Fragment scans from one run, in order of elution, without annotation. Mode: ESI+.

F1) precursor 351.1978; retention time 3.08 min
87.0418 8
89.0564 16
103.0428 11
133.0874 100
151.0896 10
169.0445 15
173.0806 13
175.0913 13
177.1071 46
181.0707 12
188.1003 19
191.9773 10
195.1158 8
196.1169 8
225.1194 11
233.1902 8
239.1509 11
253.1288 9
261.1386 8
275.9149 9
283.1429 11
284.1599 12
285.1905 10
315.2104 12
327.2162 12
332.1057 10
349.1626 12

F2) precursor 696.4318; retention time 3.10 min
131.0849 14
133.0865 27
134.0921 12
151.0147 12
159.0653 15
173.1360 21
177.0493 14
177.1126 44
191.0723 12
205.1146 18
207.0694 14
221.1504 17
227.0596 14
235.0991 13
239.1545 14
263.1344 13
316.0790 13
319.0703 12
323.0322 13
323.2129 16
343.1113 12
353.0918 15
353.1450 12
353.2084 15
381.1395 12
422.2148 14
423.1609 11
460.2635 12
479.2369 12
499.2843 13
507.3055 11
511.2321 22
679.4120 12
680.4251 13
694.3823 22
696.4294 100

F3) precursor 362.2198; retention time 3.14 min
87.0433 3
89.0615 46
102.0705 4
131.0705 5
133.0523 5
133.0863 100
134.0911 7
151.0998 8
155.1008 8
162.0654 8
163.0778 9
164.1112 4
175.0985 5
177.0525 3
177.1125 54
178.1133 4
185.1062 3
199.0996 4
221.1411 15
223.1393 3
240.1521 3
265.1635 4
268.1197 3
283.1719 13
309.2030 3
327.1776 5

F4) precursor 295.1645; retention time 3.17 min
91.0528 8
94.0705 8
109.0588 7
121.0391 21
125.0953 10
135.0722 12
139.1157 6
146.0650 11
151.1160 10
155.0758 7
157.1197 7
169.0808 7
189.1245 8
195.0687 5
195.1036 6
201.1101 2
201.2525 2
211.1357 8
215.0164 11
219.1061 7
231.1791 8
249.0456 4
251.0439 8
259.1240 7
260.1600 8
267.0100 6
273.0732 6
277.0872 6
277.1501 55
277.2140 7
278.1616 14
278.2328 7
293.0506 6
293.0959 6
295.1672 100

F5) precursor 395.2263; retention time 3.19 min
89.0473 30
89.0611 100
117.0885 38
128.0126 15
133.0650 41
133.0892 46
166.0591 33
167.0616 17
175.0988 15
177.0831 36
177.1117 57
178.1219 22
181.0384 16
183.0397 22
196.1246 17
197.1096 18
199.1216 16
217.1018 21
217.1471 20
233.0691 17
239.1356 17
262.0825 14
276.1428 22
279.1252 18
283.1857 38
287.1096 15
287.1371 16
291.1396 17
296.1507 22
301.1065 16
309.1698 18
331.1918 15
359.1216 19
393.1084 28
393.1811 23
393.2166 31

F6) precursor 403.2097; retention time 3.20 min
89.0636 47
103.0476 26
162.0592 36
166.0884 37
166.1037 30
167.0457 24
167.0992 20
177.1126 35
179.0665 20
189.0322 20
193.1267 24
199.0965 29
209.1275 26
211.1056 22
221.0738 18
232.1275 37
233.0708 100
235.1059 21
249.0614 17
261.1234 27
271.0310 29
277.0805 24
277.1027 32
285.0427 24
308.0922 17
330.1051 21
349.1626 19
365.2243 26
368.2508 24
371.0582 27
383.1191 19
383.1945 20
384.2252 28
386.1455 18
395.2069 24

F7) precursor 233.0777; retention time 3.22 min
196.9687 14
233.0764 100

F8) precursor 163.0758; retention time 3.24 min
105.0141 14
105.0357 28
139.9815 9
163.0719 100

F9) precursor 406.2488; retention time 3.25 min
89.0625 55
107.0716 8
117.0851 18
124.0830 16
131.0684 7
133.0841 100
134.0921 10
151.0450 7
165.1125 11
170.0211 6
177.0745 17
177.1128 83
178.0767 7
190.1169 8
193.0936 6
204.1326 7
209.0848 8
219.1261 8
221.1128 6
221.1389 9
231.0244 6
233.0734 8
235.0874 9
239.1450 10
247.1003 7
249.0343 7
264.0760 6
265.1408 10
283.1657 15
283.1917 9
284.1507 7
285.0603 8
319.1414 9
359.1904 8
369.2271 9
391.1751 6

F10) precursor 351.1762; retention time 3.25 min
130.0598 13
133.0894 16
143.0835 14
159.1144 16
162.0515 11
165.0685 21
181.0488 14
186.1263 6
189.1308 12
202.1313 14
221.0007 13
227.1007 13
251.1672 12
253.0460 12
255.2132 16
261.1371 14
283.1835 9
297.1386 25
298.0708 9
315.1649 14
317.1680 15
333.1740 24
335.1881 17
336.2298 14
340.0474 10
349.0532 4
349.0905 9
349.1629 27
349.1996 36
351.1760 100

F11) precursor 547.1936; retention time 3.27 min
133.0823 6
175.0947 4
177.0909 4
177.1134 6
181.0068 4
181.0489 40
182.0481 13
185.0783 3
199.0639 4
233.0652 6
233.0791 7
234.0774 5
246.9105 3
287.1532 5
294.0423 3
303.1483 4
325.1063 4
335.1026 6
336.1748 5
337.1018 100
337.1656 4
337.1970 6
338.1111 16
338.1530 4
338.2144 3
344.0812 4
373.1634 3
375.1957 4
440.1781 4
473.1680 4
544.2645 4

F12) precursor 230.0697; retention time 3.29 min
100.9882 18
105.0067 10
105.0353 100
106.0049 11
106.0382 25
116.9865 8
145.0175 33
149.0596 56
150.0622 37
160.9504 12
160.9841 9
163.0266 9
164.0316 21
164.9840 10
180.0087 9
181.0069 11
181.0369 11
185.8621 15
195.0831 11
196.9605 15
197.0058 35
197.1149 10
207.0542 9
208.0367 10
211.0633 10
211.0856 25
212.0738 10
212.1036 33
213.0991 13
213.1491 11
215.0191 66
216.0369 11
219.0215 20
225.0293 9
225.0617 18
230.0699 67

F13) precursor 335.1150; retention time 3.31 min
105.0324 68
124.0518 90
128.0818 58
145.1054 90
151.0934 55
152.0902 96
160.9918 100
167.1007 97
177.0502 52
191.0652 33
192.0961 77
193.0232 73
197.0109 58
233.0796 66
234.8241 15
247.0797 84
249.0287 67
250.2942 34
256.0966 66
272.0779 70
281.1869 62
285.0378 53
286.2097 66
291.1805 92
294.1812 34
311.0312 79
313.2364 25
313.3543 67
314.1188 81
315.1404 41
333.1457 45
333.2061 78
333.2769 58

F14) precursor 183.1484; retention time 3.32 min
100.0738 27
137.0992 24
156.1329 100
159.9698 31

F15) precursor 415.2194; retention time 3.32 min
97.0651 16
99.0718 19
133.0848 17
155.1096 14
163.0832 22
177.1018 20
179.0042 13
195.0438 11
221.1436 16
233.0774 100
233.1169 8
233.1384 7
234.0239 14
234.0767 11
235.0447 6
238.1070 12
239.0685 12
246.0821 13
253.1827 13
261.0390 22
262.1156 13
267.0602 11
271.1496 16
273.1224 12
282.3225 7
283.0129 15
291.1622 19
297.1342 23
311.0553 11
311.1281 20
346.9820 11
361.2583 18
377.2165 12
380.2371 12
389.1581 13
397.2831 12

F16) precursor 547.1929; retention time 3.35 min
233.0435 5
233.0794 16
291.1020 3
331.3284 3
335.1372 4
335.1836 4
336.1762 5
337.1048 100
338.1082 23
432.0438 3

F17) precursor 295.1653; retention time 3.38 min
107.0774 4
109.0405 3
121.0391 11
122.0174 4
125.0992 5
133.0580 5
139.1134 5
148.0565 3
163.0581 3
165.0895 9
177.1216 4
190.1340 5
191.1443 4
202.0876 5
205.9931 4
211.1254 8
213.1051 6
219.1133 4
219.1395 7
235.0386 4
235.0904 8
237.2181 4
241.0456 4
250.0657 4
251.0875 4
255.0391 6
259.1481 13
261.1483 3
261.1849 4
275.1904 4
277.1526 47
278.1260 5
278.1549 16
279.1927 4
293.1297 5
295.1629 100

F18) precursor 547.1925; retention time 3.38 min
95.0860 4
160.9817 4
177.0411 4
197.0414 4
219.0891 3
233.0243 4
233.0759 22
234.0807 5
283.1587 4
313.0996 4
335.1287 3
335.1854 9
336.1828 4
337.0172 6
337.1013 100
337.1668 7
337.2062 4
338.0503 6
338.1091 19
338.1862 3
339.1147 5
343.1060 3
346.9909 3
347.0364 5
507.0269 3

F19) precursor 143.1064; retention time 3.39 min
120.0225 21
120.9755 7
125.0577 21
125.0854 18
125.1012 38
126.1005 27
143.1045 100

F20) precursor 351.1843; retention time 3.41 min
160.0177 10
160.9771 9
167.0657 6
201.0399 5
207.1017 9
235.0918 35
235.2304 3
236.0892 8
251.1269 4
265.0900 4
283.0258 7
293.1296 7
294.1320 5
299.1300 7
314.2064 7
315.1680 5
318.1094 3
333.1183 5
333.1915 9
335.1601 5
343.1609 7
349.0970 9
349.1782 15
349.1974 22
351.1858 100

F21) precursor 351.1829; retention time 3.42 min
117.0962 21
124.0346 28
135.1123 19
137.0654 29
143.1076 21
163.1017 20
167.0533 19
167.1039 23
177.0541 24
181.0517 31
191.0635 24
196.1366 26
209.0701 23
215.1514 22
221.1090 23
227.1448 33
235.0548 30
235.0959 100
236.0956 20
251.0529 19
253.0087 21
265.0085 19
277.0681 32
277.0976 25
293.1203 43
294.1464 19
307.1347 24
317.0682 21
331.1956 31
333.1698 59
333.1973 31
333.2888 32
340.1370 20
342.7432 19
349.1178 19
349.1888 48

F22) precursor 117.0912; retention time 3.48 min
87.0437 31
117.0887 100

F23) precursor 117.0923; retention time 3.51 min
89.0619 23
117.0924 100

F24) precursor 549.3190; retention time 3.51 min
89.0594 11
107.0623 4
121.0938 4
131.0481 3
133.0865 7
134.0596 4
134.0895 3
166.0890 6
177.1119 17
184.0598 3
193.0892 3
209.0865 3
233.0727 7
234.0831 3
237.1569 3
255.0943 5
281.1747 3
304.1326 3
305.1392 7
311.1529 4
317.1580 4
333.2160 4
337.1036 100
338.0529 7
338.1061 22
339.0659 3
339.1137 5
365.1398 4
390.9244 4
393.2098 4
397.0708 5
479.2382 5
483.2274 4
530.2024 4
538.4914 3
547.3165 4

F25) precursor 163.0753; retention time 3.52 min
105.0347 41
163.0738 100

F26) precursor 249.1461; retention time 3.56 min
171.1002 4
172.0925 3
175.1158 3
190.1357 5
202.1256 4
222.1150 5
231.0602 7
231.1743 5
247.0493 4
247.0914 8
249.1447 100

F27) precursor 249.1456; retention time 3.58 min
189.0448 16
231.0970 13
231.1685 9
249.1452 100

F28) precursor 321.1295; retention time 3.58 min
95.0857 5
122.0412 5
123.0788 7
139.0362 9
189.1071 7
205.0363 4
205.1041 4
206.1111 6
209.0493 3
213.1012 5
241.1411 8
243.1152 4
245.0861 6
247.1439 4
251.0796 2
263.1713 5
264.1234 4
278.1148 5
299.1486 5
302.1743 6
303.1585 5
305.1749 12
319.1224 5
319.1842 3
321.1323 100

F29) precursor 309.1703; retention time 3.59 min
99.0474 16
107.0517 26
110.0695 24
121.0702 29
121.1048 18
139.0776 21
151.0718 12
167.1075 20
171.1048 17
186.9940 18
187.1131 15
195.1409 22
209.1532 16
215.0565 20
223.1043 16
227.1585 13
231.1768 21
247.0829 7
257.1882 24
263.2000 27
273.1496 21
273.1905 28
275.1885 29
289.1277 32
290.1169 22
291.1288 36
291.1801 27
292.1585 22
307.1082 26
307.1440 89
307.1740 35
309.1716 100

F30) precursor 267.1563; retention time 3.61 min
113.0998 48
123.0819 62
123.1104 79
126.0383 69
151.0685 28
159.1164 93
207.0853 72
209.1167 44
221.1437 57
225.1276 55
231.1383 45
243.2011 51
248.1384 50
249.1523 59
250.1744 37
251.1528 100
251.1989 80
264.0870 57

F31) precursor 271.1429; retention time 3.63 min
95.0773 6
98.9826 100
105.0320 8
105.0611 5
109.0652 6
126.0967 5
133.0978 4
149.0605 17
154.9294 7
169.0731 4
173.1255 9
174.0634 5
181.0600 8
189.1153 9
190.9514 5
208.9648 7
211.0165 7
211.1085 20
212.0716 6
212.1452 6
213.1225 4
218.1597 6
229.1227 15
234.8580 7
237.0831 6
237.1237 6
251.1962 8
252.1374 10
252.8167 3
252.9335 7
253.1382 6

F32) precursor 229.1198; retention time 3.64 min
98.9469 5
98.9861 100
99.9791 16
107.0879 16
149.0589 27
211.1064 24
211.1559 20

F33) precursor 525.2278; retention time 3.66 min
105.0266 8
109.0638 8
109.0961 10
133.0871 12
149.0588 100
150.0689 14
159.1184 6
176.0726 8
181.0837 10
182.1021 6
183.0674 8
189.0450 7
192.0168 7
199.0948 8
209.1422 7
221.1447 6
227.1009 8
233.0729 7
235.0998 7
239.1170 7
241.0289 7
245.1316 10
252.1718 7
265.1693 8
277.1743 9
283.1349 6
295.1865 10
296.1843 6
299.1577 11
315.1215 13
316.2113 8
337.0909 7
421.2082 7
441.1544 11
523.2402 10
523.3045 6

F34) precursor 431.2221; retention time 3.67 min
89.0534 11
98.9718 7
99.0383 12
133.0856 27
143.0738 9
160.9916 8
175.1151 7
177.1027 41
179.1078 7
181.0324 8
191.1112 8
192.0650 9
216.1342 13
221.1389 7
224.9876 13
225.0934 7
225.1431 10
233.0872 9
249.1006 11
253.1780 10
254.1454 8
263.1052 9
271.1641 7
274.1358 8
275.0752 12
289.0903 7
295.1833 8
308.8780 9
385.1588 10
397.0876 8
397.1914 11
397.2458 9
414.2768 10
429.0827 7
429.2223 9
431.2183 100

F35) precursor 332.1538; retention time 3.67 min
99.1014 15
114.1392 10
135.0308 14
149.0123 12
149.0562 100
150.0663 21
151.0968 20
157.0525 13
165.0599 18
181.1191 10
186.1351 10
188.0739 9
203.0847 11
209.1386 16
212.0622 11
227.1200 7
229.0944 8
230.0797 17
235.1750 13
244.0693 9
249.1281 9
259.0888 10
259.1708 11
277.1874 12
280.2019 13
284.1252 9
285.0735 11
295.1862 14
297.2253 18
312.2197 7
313.1343 10
314.1497 66
315.1334 23
316.1082 11
330.2546 17
332.1577 41

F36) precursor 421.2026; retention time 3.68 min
98.9867 100
105.0300 21
117.0572 18
149.0344 26
165.0273 19
165.0519 25
174.0652 18
177.1231 17
191.0300 24
191.1060 22
195.0573 18
210.1148 27
227.1334 17
229.1514 20
239.1282 31
245.0748 21
249.0895 37
273.1625 20
276.1594 22
283.0920 18
297.0936 19
311.1349 17
315.0862 17
321.1189 18
325.1412 22
326.0400 23
337.1790 17
343.2251 24
350.2327 21
357.1172 20
363.1747 17
401.2206 19
404.2088 30
406.2097 18
419.2091 37
421.2063 47

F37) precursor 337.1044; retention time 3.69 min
110.0761 39
133.0837 28
139.0651 32
145.0178 61
181.8156 29
187.1508 39
215.0201 33
267.0627 49
277.1187 25
278.1083 32
278.1494 26
278.2256 50
285.0751 48
294.1627 30
295.1937 33
296.0889 21
303.0837 21
303.9088 28
314.0763 47
317.1677 24
333.3119 16
334.1299 31
335.1397 61
335.1841 100

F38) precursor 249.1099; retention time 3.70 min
99.0471 8
125.1016 6
164.1000 6
171.0981 8
176.0614 7
187.0343 4
190.9558 10
213.1356 5
238.0288 7
247.0246 6
249.1065 100

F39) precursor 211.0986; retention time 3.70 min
84.0510 5
95.0443 6
98.9844 46
99.0372 7
104.9998 5
105.0345 30
116.9994 6
133.1037 7
135.0893 4
146.1092 5
149.0285 9
149.0577 100
150.0462 5
150.0639 6
151.0484 4
161.9994 6
175.0963 4
175.1192 5
193.0885 8
193.1280 6

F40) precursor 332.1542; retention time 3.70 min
97.0629 15
99.0437 6
105.0343 11
118.0779 7
149.0581 100
150.0472 13
150.0650 11
167.0707 13
190.0686 15
201.1287 13
204.1186 11
210.0687 8
213.0780 19
226.1972 12
230.1798 8
250.1526 10
252.9216 15
259.1665 9
261.1584 14
276.1985 9
279.1858 20
280.1991 9
288.0055 4
295.1990 9
296.1679 13
297.1532 16
297.8369 6
313.1714 11
314.1603 15
315.1567 11
315.2105 9
316.1045 10
317.2065 9
322.1425 13
330.2567 25

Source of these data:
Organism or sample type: Homo sapiens
Instrument: maXis
Method: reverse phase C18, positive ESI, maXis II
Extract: 80% methanol
Material: skin swab
Clinical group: deceased
Treatment: decomposition of donor body outdoors
Title: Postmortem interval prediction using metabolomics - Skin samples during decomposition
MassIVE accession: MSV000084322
